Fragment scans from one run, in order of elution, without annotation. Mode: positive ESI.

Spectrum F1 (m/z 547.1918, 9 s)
strong (>30%): 337.104
medium (5-30%): 233.078 338.107
weak (<5%): 234.079 339.111

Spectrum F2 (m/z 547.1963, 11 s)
strong (>30%): 337.104
medium (5-30%): 233.078 338.107
weak (<5%): 234.077 337.028 339.111

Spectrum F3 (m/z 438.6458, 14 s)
strong (>30%): 138.055 245.051 263.061
medium (5-30%): 97.029 126.055 139.059 143.019 144.065 161.030 168.066 169.035 173.029 183.050 185.029 186.076 187.045 197.029 203.040 204.086 244.065 246.054 247.049 264.065 265.062 286.078 305.072 383.105 388.112

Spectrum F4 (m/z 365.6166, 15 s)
strong (>30%): 203.052
medium (5-30%): 126.056 138.055 143.020 144.066 161.029 183.050 184.093 185.041 192.056 204.054 245.054 263.062 305.083 347.095
weak (<5%): 125.021 162.045 168.066 173.030 174.044 186.075 197.029 254.164 275.069

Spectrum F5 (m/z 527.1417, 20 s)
strong (>30%): 138.056 264.067 347.096 362.100 365.106
medium (5-30%): 126.055 136.077 165.057 168.064 182.082 186.075 191.042 200.044 204.087 245.048 247.047 262.129 263.062 272.067 273.069 279.036 281.070 305.072 337.102 366.125 383.106 435.129 509.148

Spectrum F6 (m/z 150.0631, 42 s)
strong (>30%): 95.050 105.035
medium (5-30%): 77.041 106.037
weak (<5%): 96.055

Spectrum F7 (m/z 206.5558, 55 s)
strong (>30%): 118.065 143.072 144.081 146.060
medium (5-30%): 91.055 105.036 115.054 117.060 119.067 130.064 132.080 133.085 142.065 145.088 147.064 155.061 159.091 160.076 170.061 188.071 189.077 197.013
weak (<5%): 131.069 171.064 179.001

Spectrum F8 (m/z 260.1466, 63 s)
strong (>30%): 171.086 180.091 217.075
medium (5-30%): 107.085 118.047 125.098 127.051 141.022 144.062 145.021 150.064 155.038 159.035 162.082 165.048 172.085 173.047 181.054 191.056 197.009 198.152 199.062 215.025 235.084

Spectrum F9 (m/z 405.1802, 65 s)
strong (>30%): 199.064 217.075 245.069 263.079
medium (5-30%): 125.093 163.071 181.054 200.068 215.021 227.071 233.068 235.087 236.088 246.073 264.081 315.046

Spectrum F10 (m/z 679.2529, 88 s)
strong (>30%): 337.105 365.137
medium (5-30%): 338.108 366.141
weak (<5%): 139.040 291.088 339.117 367.144

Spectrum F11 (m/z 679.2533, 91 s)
strong (>30%): 337.105 365.137
medium (5-30%): 338.111 366.140
weak (<5%): 123.045 139.036 243.095 291.087 339.109 367.140

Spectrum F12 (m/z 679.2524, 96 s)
strong (>30%): 337.105 365.137
medium (5-30%): 338.110 366.140
weak (<5%): 243.095 291.088 339.114 344.003 365.060 367.147

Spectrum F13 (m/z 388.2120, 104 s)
strong (>30%): 230.139 307.164
medium (5-30%): 86.099 116.073 128.108 164.108 170.081 170.119 194.119 212.127 233.077 242.101 248.151 355.187
weak (<5%): 139.039 231.143 308.170 337.173 373.203

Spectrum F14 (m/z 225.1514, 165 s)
strong (>30%): 179.155 207.150
medium (5-30%): 95.060 96.070 109.076 208.154
weak (<5%): 95.086 97.070 105.036 105.071 110.081 121.066 123.091 133.106 136.101 137.105 149.060 167.068 179.116 180.158 189.134 206.120

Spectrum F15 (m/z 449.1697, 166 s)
strong (>30%): 184.077 229.098
medium (5-30%): 130.066 156.081 183.092 185.080 188.071 230.102
weak (<5%): 118.066 128.108 131.068 144.084 146.062 159.093 185.107 194.063 211.087 212.073 233.082 237.111 240.067 243.112 245.077 253.097 257.093 281.094 317.107 449.168

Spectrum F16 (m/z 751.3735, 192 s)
strong (>30%): 138.056 168.067 186.078 204.088 366.142 545.298
medium (5-30%): 126.057 139.061 144.068 151.041 169.068 181.050 187.081 199.109 199.182 213.126 249.117 294.180 295.079 312.194 313.094 347.194 367.144 425.279 426.234 459.233 520.355 546.298

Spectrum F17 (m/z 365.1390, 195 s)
strong (>30%): 167.071 365.139
medium (5-30%): 119.088 135.083 147.115 168.073 197.016 241.076 243.098 349.167 363.158

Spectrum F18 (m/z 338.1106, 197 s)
strong (>30%): 98.976 167.071 219.105 249.114
medium (5-30%): 110.977 116.988 128.988 134.998 146.998 158.998 159.083 170.996 181.048 187.075 189.006 189.092 204.078 214.015 224.071 229.040 231.105 232.029 239.074 247.050 248.082 250.116 283.052 338.108

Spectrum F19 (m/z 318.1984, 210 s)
strong (>30%): 105.034 149.061 150.065
medium (5-30%): 95.086 99.045 101.061 106.038 123.081 125.058 131.050 147.044 151.067 165.093 167.036 167.071 193.087 227.123 240.086
weak (<5%): 89.060 121.101 143.082 157.103 165.020 181.051 229.098 241.093 256.096 302.220

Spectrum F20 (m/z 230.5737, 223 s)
strong (>30%): 105.035 149.061 197.014 215.024
medium (5-30%): 77.041 95.050 106.038 150.065 160.993 179.003
weak (<5%): 96.055 100.992 117.004 119.004 137.014 145.019 161.996 163.029 180.007 181.039 198.018 216.028 217.027

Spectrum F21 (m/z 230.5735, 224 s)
strong (>30%): 105.035 149.061 197.014 215.024
medium (5-30%): 77.041 95.051 106.039 150.065 160.993 179.003
weak (<5%): 100.993 117.002 119.003 145.019 151.065 163.030 180.007 181.041 198.018 216.027

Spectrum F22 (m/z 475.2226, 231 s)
strong (>30%): 184.076 229.098
medium (5-30%): 130.066 183.092 185.081 188.072 230.101 233.081 265.144 279.140 297.154 472.262 472.762 473.264
weak (<5%): 146.061 151.041 156.083 159.094 211.081 223.079 234.085 237.093 257.096 261.131 267.123 267.158 269.165 303.199

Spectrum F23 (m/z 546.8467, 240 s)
strong (>30%): 337.107
medium (5-30%): 89.062 133.087 177.114 233.081 338.111 545.205
weak (<5%): 73.032 80.055 87.046 90.065 102.071 124.083 131.072 134.089 144.077 146.096 149.059 155.101 175.097 221.140 234.082 265.164 335.185 335.235 339.111 494.012 545.289

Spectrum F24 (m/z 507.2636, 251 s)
strong (>30%): 120.082 233.166 313.219 331.229
medium (5-30%): 86.099 97.066 109.065 133.062 141.020 145.102 211.150 246.145 253.199 261.162 267.176 271.206 277.197 295.208 296.209 314.223 332.234 333.232 369.245 504.292 505.295
weak (<5%): 234.168 255.177 269.190

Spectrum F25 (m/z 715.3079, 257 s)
strong (>30%): 127.040 145.051 147.118 193.123 204.088 211.134 355.178 373.189
medium (5-30%): 85.030 97.030 109.030 126.056 133.102 146.054 163.061 165.129 175.113 194.127 212.137 229.145 283.156 337.168 356.180 374.192
weak (<5%): 138.056 148.121 168.066 230.149

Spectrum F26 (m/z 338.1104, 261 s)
strong (>30%): 335.185 336.188
medium (5-30%): 85.031 105.073 107.086 109.063 123.042 131.084 133.102 135.083 145.101 147.117 149.062 149.096 149.133 151.114 153.090 162.115 163.111 282.171 306.205 338.112
weak (<5%): 105.032 123.123 143.087 271.088

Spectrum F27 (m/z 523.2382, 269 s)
strong (>30%): 425.270 426.274 443.282 523.239
medium (5-30%): 169.050 444.284 521.308
weak (<5%): 105.070 107.085 119.087 127.038 133.100 135.118 145.101 147.117 153.054 170.056 227.130 255.208 261.112 285.122 411.220 426.214 427.276 428.292 445.283 447.252 520.299

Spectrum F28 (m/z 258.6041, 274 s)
strong (>30%): 105.035 163.076 197.012 215.023
medium (5-30%): 106.038 160.991 164.080 179.002 216.026
weak (<5%): 77.040 81.072 85.030 95.049 107.040 117.002 131.001 133.019 144.102 151.029 162.111 191.058 193.017 198.016 209.072 211.027 229.039 233.032 255.056

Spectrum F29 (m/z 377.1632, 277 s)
strong (>30%): 197.012 215.023 258.102 295.086
medium (5-30%): 105.034 145.071 160.993 179.002 191.059 197.084 206.088 209.069 216.027 277.075 296.089 313.096
weak (<5%): 154.074 157.053 163.076 173.049 177.068 189.044 198.017 233.033 255.055 259.106 314.101 319.051

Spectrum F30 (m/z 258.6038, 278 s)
strong (>30%): 105.034 163.076 179.002 197.013 215.023
medium (5-30%): 85.030 95.051 106.038 144.102 160.992 162.112 198.015 216.027 233.032
weak (<5%): 77.039 79.057 105.071 112.993 119.086 131.002 133.018 149.014 164.080 180.005 189.044 191.059 207.054 209.070

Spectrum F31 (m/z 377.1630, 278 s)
strong (>30%): 197.013 215.023 258.103 295.086
medium (5-30%): 85.030 105.034 145.071 160.992 163.076 179.002 191.060 197.084 206.089 209.069 216.027 233.034 277.076 296.090 313.096 314.100
weak (<5%): 144.103 154.077 166.058 173.049 198.016 255.054 259.106 319.049

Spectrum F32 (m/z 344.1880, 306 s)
strong (>30%): 105.034 163.075 239.145
medium (5-30%): 95.086 106.039 109.102 121.100 135.115 164.080 222.185 240.146 263.199
weak (<5%): 85.028 91.054 95.051 105.070 107.052 107.085 123.081 131.087 133.099 139.109 145.101 149.127 151.112 163.114 209.133 284.168

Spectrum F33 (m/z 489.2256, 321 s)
strong (>30%): 105.070
medium (5-30%): 106.073 111.044 119.049 121.065 227.128 249.109 487.268
weak (<5%): 83.049 85.029 91.055 93.070 103.053 107.084 122.067 129.053 131.087 135.118 143.089 149.057 163.072 163.112 209.120 245.140 250.113 261.111 277.173 453.246

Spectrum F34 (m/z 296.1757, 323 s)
strong (>30%): 85.029 91.055 105.070 131.085 144.101 162.112
medium (5-30%): 79.056 81.070 93.071 95.086 105.046 107.048 107.086 117.070 119.085 121.101 129.070 133.101 135.116 143.085 145.101 147.116 157.100 159.116 171.116 173.131 185.131 256.154

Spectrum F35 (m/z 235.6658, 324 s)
strong (>30%): 105.034 163.074
medium (5-30%): 85.026 91.053 95.049 105.071 117.069 131.085 143.083
weak (<5%): 95.089 133.101

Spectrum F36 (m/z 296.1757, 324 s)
strong (>30%): 85.029 91.055 105.070 131.085 144.101 162.111
medium (5-30%): 79.055 81.071 84.082 93.070 95.085 105.045 107.050 107.086 117.070 119.085 121.101 129.071 130.080 132.091 133.100 143.084 145.101 147.115 157.101 159.117 173.131 256.151

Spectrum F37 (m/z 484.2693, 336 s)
strong (>30%): 85.029 484.269
medium (5-30%): 91.055 95.085 105.070 119.085 130.086 133.100 144.101 147.115 189.162 203.179 274.109 394.294
weak (<5%): 93.071 107.085 109.100 121.100 131.084 149.133 157.050 162.111 165.091 190.169 243.145 333.201 395.297 466.259

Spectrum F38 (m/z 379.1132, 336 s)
strong (>30%): 379.112
medium (5-30%): 95.085 105.032 105.071 107.084 120.079 149.058 193.121 215.124 299.134 377.194 377.228
weak (<5%): 81.072 123.080 146.059 147.116 149.095 185.131

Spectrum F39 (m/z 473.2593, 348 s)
strong (>30%): 116.070 120.079 261.109
medium (5-30%): 105.033 121.084 149.022 149.058 163.073 184.072 193.121 233.077 260.132 262.109 455.252 473.256
weak (<5%): 85.031 95.086 105.070 131.083 147.115 165.092 165.126 173.133 240.229 259.131 261.142 304.165 471.280

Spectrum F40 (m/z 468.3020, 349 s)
strong (>30%): 184.072
medium (5-30%): 120.080 185.074 259.130 261.109
weak (<5%): 85.027 93.070 95.084 105.034 105.069 107.086 116.072 121.099 124.998 133.101 144.100 145.100 147.115 149.058 161.132 189.163 233.077 277.137 285.237 303.156 394.294 465.244 465.280

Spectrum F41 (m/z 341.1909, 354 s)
strong (>30%): 105.033 163.073 341.190
medium (5-30%): 91.057 109.099 119.083 133.101 135.116 149.059 285.126
weak (<5%): 85.029 93.070 95.049 97.067 109.060 121.064 125.099 131.082 133.062 229.065 339.109

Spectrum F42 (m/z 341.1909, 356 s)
strong (>30%): 105.034 163.074 341.191
medium (5-30%): 95.084 109.100 117.070 119.086 141.070 285.129
weak (<5%): 105.068 106.037 131.084 135.115 137.097 147.116 149.058 151.075 164.077 190.951

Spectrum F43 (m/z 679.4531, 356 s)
strong (>30%): 679.455
medium (5-30%): 337.101 365.132
weak (<5%): 125.096 149.058 163.076 171.101 184.072 199.145 227.124 335.214 337.054 338.106 363.117 364.122 365.066 365.187 365.222 366.137 366.235 367.142 367.204 381.124 501.352 676.425 677.346 677.390 677.438

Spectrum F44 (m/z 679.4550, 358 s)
strong (>30%): 679.455
medium (5-30%): 337.100 365.132 366.137 367.208
weak (<5%): 118.085 119.085 162.109 163.109 193.118 245.137 335.215 336.219 338.100 363.117 364.120 365.188 365.227 366.227 367.140 368.209 369.212 413.177 501.349 676.376 677.321 677.379 677.433

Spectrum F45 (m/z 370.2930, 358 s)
strong (>30%): 85.028 370.292
medium (5-30%): 81.071 86.032 91.056 105.070 109.101 135.114 144.101 149.058 191.175 209.189 311.223 368.274
weak (<5%): 83.086 95.088 105.034 117.072 127.111 133.100 151.113 155.104 179.070

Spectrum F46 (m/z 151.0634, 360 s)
strong (>30%): 95.049 105.035
medium (5-30%): 77.039 106.037 149.059
weak (<5%): 78.043 96.052

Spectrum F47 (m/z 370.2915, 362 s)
strong (>30%): 85.029 149.058 370.292
medium (5-30%): 105.033 121.101 135.115 144.101 191.178 209.187 311.220
weak (<5%): 83.089 85.064 86.031 93.072 95.088 97.062 97.101 105.071 107.085 109.100 111.081 125.095 139.109 145.102 149.132 167.068 192.181 312.219

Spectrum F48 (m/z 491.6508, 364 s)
strong (>30%): 105.033 149.058 334.093 475.102
medium (5-30%): 150.061 197.010 215.021 267.051 285.061 335.096 371.077 389.087 476.105
weak (<5%): 106.036 160.989 179.000 184.071 216.023 249.040 268.055 273.075 286.065 319.045 336.091 345.061 372.080 390.090 477.107

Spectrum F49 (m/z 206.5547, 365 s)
strong (>30%): 105.033 197.009
medium (5-30%): 77.040 95.049 106.035 117.002 160.989 179.000

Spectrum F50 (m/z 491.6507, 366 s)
strong (>30%): 105.033 149.058 184.071 334.093
medium (5-30%): 104.106 150.061 197.010 215.020 267.051 285.061 335.096 371.077 389.086 475.101 476.104
weak (<5%): 86.097 106.036 124.998 179.000 185.075 249.040 273.074 311.253 336.087 345.062 372.080 390.089 476.310

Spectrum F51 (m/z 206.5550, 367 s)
strong (>30%): 105.033 197.009
medium (5-30%): 77.037 95.050 96.051 150.981 160.989 178.999

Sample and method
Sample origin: Homo sapiens
Acquired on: maXis
Preparation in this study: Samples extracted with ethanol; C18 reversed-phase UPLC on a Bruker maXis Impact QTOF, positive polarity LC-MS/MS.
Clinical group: healthy late preterm infant
Material: feces
Method: C18 RP-UPLC maXis Impact positive mode
MassIVE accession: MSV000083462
